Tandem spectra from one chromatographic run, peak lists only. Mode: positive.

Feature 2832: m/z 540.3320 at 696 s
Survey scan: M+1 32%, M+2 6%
| m/z | интенсивность |
| --- | --- |
| 299.8591 | 1000 |
| 193.8226 | 935 |
| 217.8964 | 754 |
| 385.9222 | 748 |
| 272.3076 | 728 |

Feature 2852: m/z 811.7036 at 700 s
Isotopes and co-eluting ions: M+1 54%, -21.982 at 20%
| m/z | интенсивность |
| --- | --- |
| 111.0915 | 1000 |
| 664.1622 | 54 |
| 621.2949 | 49 |
| 117.0535 | 41 |
| 206.7637 | 40 |
| 85.0411 | 36 |

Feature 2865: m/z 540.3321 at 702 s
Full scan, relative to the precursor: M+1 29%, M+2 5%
| m/z | интенсивность |
| --- | --- |
| 117.0058 | 1000 |
| 215.1325 | 842 |
| 74.9886 | 794 |
| 95.0821 | 776 |

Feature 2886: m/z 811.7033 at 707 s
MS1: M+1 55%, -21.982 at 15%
| m/z | интенсивность |
| --- | --- |
| 111.0916 | 1000 |
| 670.0031 | 53 |
| 761.8817 | 47 |
| 746.7678 | 46 |
| 238.9929 | 45 |
| 203.1770 | 40 |

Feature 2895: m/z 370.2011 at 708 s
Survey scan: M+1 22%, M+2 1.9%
| m/z | интенсивность |
| --- | --- |
| 370.2000 | 1000 |
| 325.3284 | 137 |
| 84.0806 | 99 |
| 135.8327 | 55 |
| 89.0215 | 46 |

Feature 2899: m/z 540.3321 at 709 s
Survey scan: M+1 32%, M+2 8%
| m/z | интенсивность |
| --- | --- |
| 133.9576 | 1000 |
| 205.0993 | 941 |
| 186.0955 | 889 |
| 88.9791 | 870 |
| 178.0327 | 813 |

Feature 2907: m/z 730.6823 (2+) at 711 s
| m/z | интенсивность |
| --- | --- |
| 386.3413 | 1000 |
| 384.3247 | 631 |
| 105.0696 | 516 |
| 403.3662 | 301 |
| 401.3514 | 221 |
| 667.6112 | 122 |
| 385.3276 | 102 |
| 131.0851 | 96 |
| 505.1537 | 95 |
| 59.0493 | 93 |

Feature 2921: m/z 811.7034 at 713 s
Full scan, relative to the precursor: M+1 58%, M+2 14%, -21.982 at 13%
| m/z | интенсивность |
| --- | --- |
| 111.0916 | 1000 |
| 215.3447 | 51 |
| 160.4670 | 45 |
| 179.4878 | 43 |
| 58.4938 | 41 |
| 84.1605 | 39 |
| 60.2907 | 33 |

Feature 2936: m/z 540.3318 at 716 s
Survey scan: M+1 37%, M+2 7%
| m/z | интенсивность |
| --- | --- |
| 143.8882 | 1000 |
| 436.8383 | 979 |
| 56.0773 | 850 |
| 78.0478 | 744 |

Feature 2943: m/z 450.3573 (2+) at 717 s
| m/z | интенсивность |
| --- | --- |
| 60.0809 | 1000 |
| 91.9921 | 118 |
| 149.0236 | 93 |
| 100.9665 | 63 |
| 276.0565 | 62 |
| 68.0794 | 62 |
| 117.7769 | 60 |
| 64.5141 | 53 |
| 118.6468 | 49 |
| 58.5610 | 47 |

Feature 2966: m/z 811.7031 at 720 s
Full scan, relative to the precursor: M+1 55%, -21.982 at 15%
| m/z | интенсивность |
| --- | --- |
| 111.0915 | 1000 |
| 591.4276 | 63 |
| 451.8659 | 58 |
| 248.7901 | 56 |
| 171.1090 | 56 |
| 194.9096 | 55 |
| 138.8761 | 52 |
| 73.0889 | 49 |
| 97.0084 | 48 |

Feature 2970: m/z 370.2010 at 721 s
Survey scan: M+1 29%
| m/z | интенсивность |
| --- | --- |
| 370.2007 | 1000 |
| 325.3297 | 138 |
| 84.0805 | 71 |
| 326.9225 | 59 |
| 323.0291 | 55 |
| 107.0491 | 51 |
| 303.7983 | 51 |
| 103.1112 | 50 |
| 358.9514 | 50 |
| 100.0133 | 45 |

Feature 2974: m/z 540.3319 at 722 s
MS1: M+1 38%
| m/z | интенсивность |
| --- | --- |
| 91.9912 | 1000 |
| 355.0183 | 848 |
| 486.2620 | 778 |
| 302.1014 | 716 |
| 368.9471 | 712 |
| 62.9079 | 689 |
| 67.9134 | 594 |
| 52.9361 | 476 |

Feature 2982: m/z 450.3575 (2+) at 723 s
| m/z | интенсивность |
| --- | --- |
| 60.0809 | 1000 |
| 149.0233 | 152 |
| 235.5276 | 73 |
| 118.3054 | 57 |
| 53.6767 | 57 |
| 71.6451 | 56 |
| 56.1612 | 55 |

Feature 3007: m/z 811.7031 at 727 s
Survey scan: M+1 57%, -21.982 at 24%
| m/z | интенсивность |
| --- | --- |
| 111.0915 | 1000 |
| 484.8398 | 48 |
| 478.5605 | 48 |
| 290.7484 | 47 |
| 591.1401 | 45 |
| 73.8769 | 35 |

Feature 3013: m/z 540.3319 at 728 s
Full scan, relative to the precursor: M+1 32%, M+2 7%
| m/z | интенсивность |
| --- | --- |
| 91.9987 | 1000 |
| 215.2508 | 721 |
| 333.9415 | 625 |
| 289.2955 | 594 |
| 256.1193 | 583 |

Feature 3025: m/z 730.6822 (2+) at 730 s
| m/z | интенсивность |
| --- | --- |
| 386.3414 | 1000 |
| 384.3248 | 643 |
| 105.0696 | 463 |
| 401.3545 | 347 |
| 403.3664 | 196 |
| 131.0853 | 139 |
| 117.0698 | 105 |
| 667.6072 | 85 |
| 355.2998 | 84 |
| 145.1029 | 68 |

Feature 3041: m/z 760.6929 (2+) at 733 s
| m/z | интенсивность |
| --- | --- |
| 384.3252 | 1000 |
| 401.3521 | 614 |
| 665.5928 | 164 |
| 105.0697 | 151 |
| 117.0699 | 143 |
| 131.0861 | 119 |
| 103.1670 | 98 |
| 406.3347 | 91 |
| 158.2228 | 88 |
| 174.7490 | 85 |

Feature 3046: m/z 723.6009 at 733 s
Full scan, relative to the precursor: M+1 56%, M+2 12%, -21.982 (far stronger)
| m/z | интенсивность |
| --- | --- |
| 723.6002 | 1000 |
| 394.9896 | 130 |
| 247.0354 | 128 |
| 258.7357 | 111 |
| 605.7319 | 110 |

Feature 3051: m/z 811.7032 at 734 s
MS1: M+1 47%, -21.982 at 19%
| m/z | интенсивность |
| --- | --- |
| 111.0915 | 1000 |
| 505.2029 | 44 |
| 562.9276 | 38 |
| 601.8996 | 38 |
| 260.9245 | 36 |
| 451.9292 | 34 |
| 93.0073 | 30 |
| 136.0998 | 28 |

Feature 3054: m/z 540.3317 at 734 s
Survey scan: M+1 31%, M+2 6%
| m/z | интенсивность |
| --- | --- |
| 175.5133 | 1000 |
| 89.5455 | 964 |
| 84.7149 | 961 |
| 528.8848 | 953 |
| 90.6024 | 937 |
| 240.3010 | 917 |
| 164.4790 | 901 |
| 103.6802 | 896 |
| 53.8525 | 896 |
| 53.8554 | 876 |

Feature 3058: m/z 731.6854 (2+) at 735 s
| m/z | интенсивность |
| --- | --- |
| 387.3433 | 1000 |
| 386.3395 | 851 |
| 105.0699 | 670 |
| 385.3285 | 489 |
| 384.3258 | 481 |
| 402.3559 | 463 |
| 59.0493 | 298 |
| 668.6155 | 286 |
| 484.6783 | 268 |
| 215.4267 | 260 |

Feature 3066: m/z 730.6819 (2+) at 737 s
| m/z | интенсивность |
| --- | --- |
| 386.3411 | 1000 |
| 384.3257 | 619 |
| 105.0697 | 363 |
| 403.3660 | 237 |
| 401.3514 | 226 |
| 131.0857 | 115 |
| 59.0492 | 103 |
| 117.0694 | 64 |
| 229.5228 | 58 |
| 725.9664 | 55 |

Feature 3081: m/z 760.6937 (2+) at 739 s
| m/z | интенсивность |
| --- | --- |
| 384.3257 | 1000 |
| 401.3524 | 514 |
| 59.0606 | 188 |
| 665.5946 | 125 |
| 769.9357 | 92 |
| 355.2964 | 91 |
| 255.4970 | 87 |
| 105.0699 | 84 |
| 120.6516 | 83 |
| 221.3160 | 81 |

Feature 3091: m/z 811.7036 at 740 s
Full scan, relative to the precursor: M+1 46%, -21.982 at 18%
| m/z | интенсивность |
| --- | --- |
| 111.0916 | 1000 |
| 177.9191 | 37 |
| 390.5946 | 32 |
| 272.5420 | 30 |
| 78.7811 | 26 |
| 89.0730 | 25 |
| 80.1481 | 25 |

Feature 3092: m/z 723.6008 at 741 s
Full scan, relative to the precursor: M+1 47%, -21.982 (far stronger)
| m/z | интенсивность |
| --- | --- |
| 723.6043 | 1000 |
| 673.4695 | 159 |
| 263.2630 | 139 |
| 622.9094 | 138 |
| 298.9898 | 129 |
| 388.9818 | 123 |
| 368.8537 | 122 |
| 115.9982 | 118 |
| 69.9065 | 115 |
| 144.0322 | 115 |

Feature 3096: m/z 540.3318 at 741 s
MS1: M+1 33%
| m/z | интенсивность |
| --- | --- |
| 270.8725 | 1000 |
| 447.5410 | 756 |
| 214.9654 | 746 |
| 272.0136 | 701 |
| 151.0277 | 679 |

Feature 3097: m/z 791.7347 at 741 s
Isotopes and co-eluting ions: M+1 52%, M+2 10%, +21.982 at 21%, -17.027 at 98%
| m/z | интенсивность |
| --- | --- |
| 111.0915 | 1000 |
| 286.2180 | 58 |
| 201.8392 | 54 |
| 215.0432 | 52 |
| 141.1013 | 51 |
| 121.0379 | 50 |
| 248.2253 | 50 |
| 446.2694 | 49 |
| 377.9406 | 48 |
| 159.0764 | 46 |

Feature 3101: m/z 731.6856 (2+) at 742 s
| m/z | интенсивность |
| --- | --- |
| 387.3445 | 1000 |
| 105.0697 | 687 |
| 386.3399 | 673 |
| 385.3268 | 463 |
| 384.3249 | 386 |
| 404.3692 | 383 |
| 403.3676 | 347 |
| 402.3526 | 328 |
| 401.3544 | 285 |
| 272.5439 | 226 |

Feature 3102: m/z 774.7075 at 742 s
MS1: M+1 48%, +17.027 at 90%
| m/z | интенсивность |
| --- | --- |
| 74.0963 | 1000 |
| 401.3506 | 201 |
| 384.3255 | 193 |
| 336.9097 | 123 |
| 697.2033 | 118 |
| 649.3317 | 117 |
| 166.8065 | 100 |
| 221.2359 | 98 |
| 56.0810 | 92 |

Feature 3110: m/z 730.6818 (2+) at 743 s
| m/z | интенсивность |
| --- | --- |
| 386.3407 | 1000 |
| 384.3242 | 574 |
| 105.0698 | 333 |
| 401.3520 | 237 |
| 403.3663 | 173 |
| 131.0853 | 109 |
| 355.3001 | 101 |
| 117.0699 | 97 |
| 667.6106 | 78 |
| 59.0493 | 73 |

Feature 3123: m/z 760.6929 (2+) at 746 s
| m/z | интенсивность |
| --- | --- |
| 384.3258 | 1000 |
| 401.3501 | 582 |
| 355.3002 | 229 |
| 131.0853 | 176 |
| 665.5970 | 160 |
| 60.0806 | 138 |
| 105.0698 | 120 |
| 59.0605 | 105 |
| 695.2498 | 99 |
| 117.0695 | 95 |

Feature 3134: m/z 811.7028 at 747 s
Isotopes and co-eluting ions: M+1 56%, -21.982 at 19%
| m/z | интенсивность |
| --- | --- |
| 111.0915 | 1000 |
| 269.3194 | 35 |
| 316.1805 | 30 |
| 265.2703 | 27 |

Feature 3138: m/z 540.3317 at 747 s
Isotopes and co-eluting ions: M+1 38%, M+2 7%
| m/z | интенсивность |
| --- | --- |
| 91.9986 | 1000 |
| 534.8845 | 662 |
| 345.0635 | 655 |
| 58.9372 | 494 |

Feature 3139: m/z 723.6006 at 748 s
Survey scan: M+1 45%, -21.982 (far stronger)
| m/z | интенсивность |
| --- | --- |
| 723.5991 | 1000 |
| 477.4243 | 147 |
| 481.3556 | 141 |
| 604.9117 | 136 |
| 689.1247 | 136 |
| 355.8138 | 134 |
| 76.0833 | 107 |

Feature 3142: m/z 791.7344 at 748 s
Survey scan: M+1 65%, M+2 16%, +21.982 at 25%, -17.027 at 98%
| m/z | интенсивность |
| --- | --- |
| 111.0915 | 1000 |
| 677.8478 | 59 |
| 215.1984 | 51 |
| 260.3005 | 50 |
| 430.7777 | 50 |
| 351.8911 | 46 |
| 98.0185 | 45 |
| 236.7618 | 44 |
| 56.9462 | 34 |

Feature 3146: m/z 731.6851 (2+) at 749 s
| m/z | интенсивность |
| --- | --- |
| 387.3431 | 1000 |
| 385.3303 | 924 |
| 386.3420 | 885 |
| 384.3239 | 714 |
| 105.0698 | 635 |
| 402.3571 | 284 |
| 404.3712 | 265 |
| 348.5794 | 229 |
| 403.3673 | 221 |
| 59.0491 | 217 |

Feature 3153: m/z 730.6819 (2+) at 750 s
| m/z | интенсивность |
| --- | --- |
| 386.3411 | 1000 |
| 384.3248 | 569 |
| 105.0698 | 477 |
| 403.3685 | 369 |
| 401.3526 | 302 |
| 59.0494 | 116 |
| 122.0964 | 88 |
| 697.5333 | 69 |
| 324.3648 | 65 |
| 117.0696 | 63 |

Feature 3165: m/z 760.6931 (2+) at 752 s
| m/z | интенсивность |
| --- | --- |
| 384.3245 | 1000 |
| 401.3523 | 569 |
| 665.5947 | 215 |
| 355.2994 | 205 |
| 105.0699 | 175 |
| 59.0605 | 115 |
| 117.0698 | 111 |
| 60.0808 | 110 |
| 131.0856 | 103 |
| 60.0558 | 98 |

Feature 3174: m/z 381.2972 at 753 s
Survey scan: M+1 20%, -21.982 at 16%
| m/z | интенсивность |
| --- | --- |
| 381.2962 | 1000 |
| 290.9987 | 953 |
| 63.8830 | 792 |
| 272.2938 | 777 |
| 313.9325 | 768 |
| 274.1398 | 753 |
| 104.0813 | 746 |
| 107.0841 | 746 |
| 88.9650 | 744 |
| 73.9301 | 743 |

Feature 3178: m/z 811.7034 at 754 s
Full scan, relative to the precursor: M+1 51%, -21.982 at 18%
| m/z | интенсивность |
| --- | --- |
| 111.0916 | 1000 |
| 91.9921 | 43 |
| 376.1514 | 33 |
| 82.9070 | 30 |
| 462.9140 | 28 |
| 230.7731 | 26 |
| 319.2810 | 26 |
| 86.9045 | 26 |
| 67.9692 | 23 |
| 92.9461 | 22 |

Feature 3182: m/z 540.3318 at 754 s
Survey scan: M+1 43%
| m/z | интенсивность |
| --- | --- |
| 91.9983 | 1000 |
| 363.0281 | 658 |
| 343.9881 | 573 |
| 350.4155 | 570 |
| 112.8995 | 514 |
| 88.9595 | 511 |
| 83.9686 | 505 |
| 89.1060 | 482 |
| 62.0936 | 480 |

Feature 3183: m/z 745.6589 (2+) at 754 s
| m/z | интенсивность |
| --- | --- |
| 384.3257 | 1000 |
| 401.3514 | 669 |
| 105.0697 | 363 |
| 385.3308 | 319 |
| 755.9240 | 304 |
| 354.9524 | 257 |
| 446.0350 | 252 |
| 420.7738 | 241 |
| 131.8815 | 232 |
| 413.2861 | 232 |

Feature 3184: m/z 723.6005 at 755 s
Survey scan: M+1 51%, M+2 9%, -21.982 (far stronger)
| m/z | интенсивность |
| --- | --- |
| 723.5998 | 1000 |
| 493.1872 | 108 |
| 354.9119 | 99 |
| 566.1201 | 99 |
| 297.8711 | 94 |
| 214.7981 | 93 |

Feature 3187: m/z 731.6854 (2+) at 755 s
| m/z | интенсивность |
| --- | --- |
| 387.3454 | 1000 |
| 386.3413 | 780 |
| 385.3287 | 595 |
| 105.0698 | 557 |
| 384.3230 | 407 |
| 402.3555 | 332 |
| 404.3701 | 315 |
| 403.3643 | 230 |
| 91.9918 | 218 |
| 695.8216 | 194 |

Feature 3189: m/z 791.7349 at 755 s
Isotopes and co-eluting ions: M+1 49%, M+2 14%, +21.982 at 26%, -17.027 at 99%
| m/z | интенсивность |
| --- | --- |
| 111.0916 | 1000 |
| 570.4926 | 58 |
| 711.5103 | 46 |
| 269.1166 | 46 |
| 226.9317 | 42 |
| 73.9619 | 39 |

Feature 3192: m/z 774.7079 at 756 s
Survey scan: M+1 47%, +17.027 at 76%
| m/z | интенсивность |
| --- | --- |
| 74.0965 | 1000 |
| 384.3262 | 177 |
| 412.3560 | 161 |
| 403.7272 | 97 |
| 755.8140 | 93 |
| 99.9320 | 86 |

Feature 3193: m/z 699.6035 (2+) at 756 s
| m/z | интенсивность |
| --- | --- |
| 384.3251 | 1000 |
| 105.0696 | 640 |
| 401.3513 | 484 |
| 417.3463 | 386 |
| 399.3360 | 327 |
| 484.4176 | 307 |
| 382.3118 | 289 |
| 359.5274 | 265 |
| 355.0513 | 264 |
| 406.1401 | 264 |

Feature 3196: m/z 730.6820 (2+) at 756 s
| m/z | интенсивность |
| --- | --- |
| 386.3411 | 1000 |
| 384.3262 | 590 |
| 105.0696 | 396 |
| 403.3669 | 289 |
| 401.3535 | 246 |
| 667.6102 | 129 |
| 131.0854 | 99 |
| 355.2982 | 79 |
| 59.0493 | 78 |
| 486.3578 | 72 |

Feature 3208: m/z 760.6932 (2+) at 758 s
| m/z | интенсивность |
| --- | --- |
| 384.3249 | 1000 |
| 401.3518 | 580 |
| 59.0605 | 194 |
| 665.5956 | 174 |
| 105.0696 | 161 |
| 60.0808 | 155 |
| 131.0854 | 111 |
| 117.0698 | 103 |
| 91.9920 | 92 |
| 355.2977 | 83 |

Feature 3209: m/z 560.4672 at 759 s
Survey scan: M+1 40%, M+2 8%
| m/z | интенсивность |
| --- | --- |
| 377.2832 | 1000 |
| 267.1740 | 400 |
| 419.3276 | 264 |
| 359.2707 | 198 |
| 361.2870 | 180 |
| 247.1485 | 175 |
| 239.1423 | 155 |
| 492.1934 | 135 |
| 433.1737 | 128 |
| 435.8362 | 123 |

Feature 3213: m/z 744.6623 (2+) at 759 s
| m/z | интенсивность |
| --- | --- |
| 384.3232 | 1000 |
| 105.0699 | 586 |
| 401.3506 | 557 |
| 399.3358 | 475 |
| 382.3094 | 370 |
| 131.0853 | 306 |
| 663.5810 | 292 |
| 356.4365 | 225 |
| 539.6995 | 216 |
| 91.9911 | 212 |

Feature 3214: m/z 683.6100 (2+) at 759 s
| m/z | интенсивность |
| --- | --- |
| 382.3866 | 1000 |
| 647.6348 | 995 |
| 383.3892 | 756 |
| 100.1119 | 673 |
| 384.3260 | 481 |
| 381.3827 | 452 |
| 365.3613 | 258 |
| 101.1154 | 167 |
| 105.0700 | 153 |
| 117.1384 | 140 |

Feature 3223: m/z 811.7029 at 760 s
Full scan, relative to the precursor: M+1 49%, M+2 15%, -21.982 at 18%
| m/z | интенсивность |
| --- | --- |
| 111.0915 | 1000 |
| 576.5809 | 26 |
| 626.1688 | 24 |
| 363.2742 | 23 |
| 561.0937 | 23 |
| 776.7529 | 22 |
| 451.2098 | 22 |
| 112.8916 | 20 |
| 79.0272 | 18 |
| 139.0643 | 17 |

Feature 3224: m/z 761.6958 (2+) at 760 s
| m/z | интенсивность |
| --- | --- |
| 385.3287 | 1000 |
| 384.3256 | 917 |
| 402.3565 | 830 |
| 401.3523 | 474 |
| 666.6024 | 440 |
| 105.0697 | 260 |
| 60.0809 | 212 |
| 257.3427 | 198 |
| 281.7357 | 180 |
| 406.2162 | 180 |

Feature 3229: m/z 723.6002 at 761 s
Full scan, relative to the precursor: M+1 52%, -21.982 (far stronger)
| m/z | интенсивность |
| --- | --- |
| 723.5987 | 1000 |
| 411.8245 | 59 |
| 64.2601 | 58 |
| 126.3115 | 56 |
| 432.0634 | 54 |
| 64.3637 | 49 |
| 86.7979 | 47 |
| 56.4276 | 45 |
| 72.6148 | 43 |
| 70.6227 | 43 |

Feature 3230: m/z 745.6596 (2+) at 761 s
| m/z | интенсивность |
| --- | --- |
| 384.3257 | 1000 |
| 401.3511 | 578 |
| 105.0698 | 377 |
| 665.5950 | 329 |
| 355.3010 | 286 |
| 571.1094 | 207 |
| 541.2546 | 179 |
| 385.3267 | 179 |
| 323.0539 | 150 |
| 355.8759 | 149 |

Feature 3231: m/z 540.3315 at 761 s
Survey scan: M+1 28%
| m/z | интенсивность |
| --- | --- |
| 257.0764 | 1000 |
| 426.8405 | 923 |
| 91.9984 | 812 |
| 57.0707 | 665 |

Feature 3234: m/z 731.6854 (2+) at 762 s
| m/z | интенсивность |
| --- | --- |
| 386.3414 | 1000 |
| 387.3445 | 961 |
| 385.3284 | 529 |
| 105.0698 | 431 |
| 384.3255 | 342 |
| 403.3696 | 181 |
| 402.3560 | 171 |
| 569.7708 | 150 |
| 144.6316 | 146 |
| 564.9474 | 136 |

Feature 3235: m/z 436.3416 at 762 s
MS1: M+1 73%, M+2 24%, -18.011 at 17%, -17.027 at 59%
| m/z | интенсивность |
| --- | --- |
| 149.0233 | 1000 |
| 57.0698 | 223 |
| 79.0610 | 185 |
| 211.7964 | 176 |
| 51.0548 | 157 |
| 55.0145 | 138 |

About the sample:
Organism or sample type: Homo sapiens
MS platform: Thermo Q Exactive Orbitrap
Preparation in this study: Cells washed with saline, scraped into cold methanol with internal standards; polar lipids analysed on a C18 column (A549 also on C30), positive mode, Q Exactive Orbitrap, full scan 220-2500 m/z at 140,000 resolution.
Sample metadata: treatment: 13C3 serine tracer; time: 24 hours; method: reversed phase C30, positive mode; strain: A549; material: lung cancer cells; genotype: wild type
Data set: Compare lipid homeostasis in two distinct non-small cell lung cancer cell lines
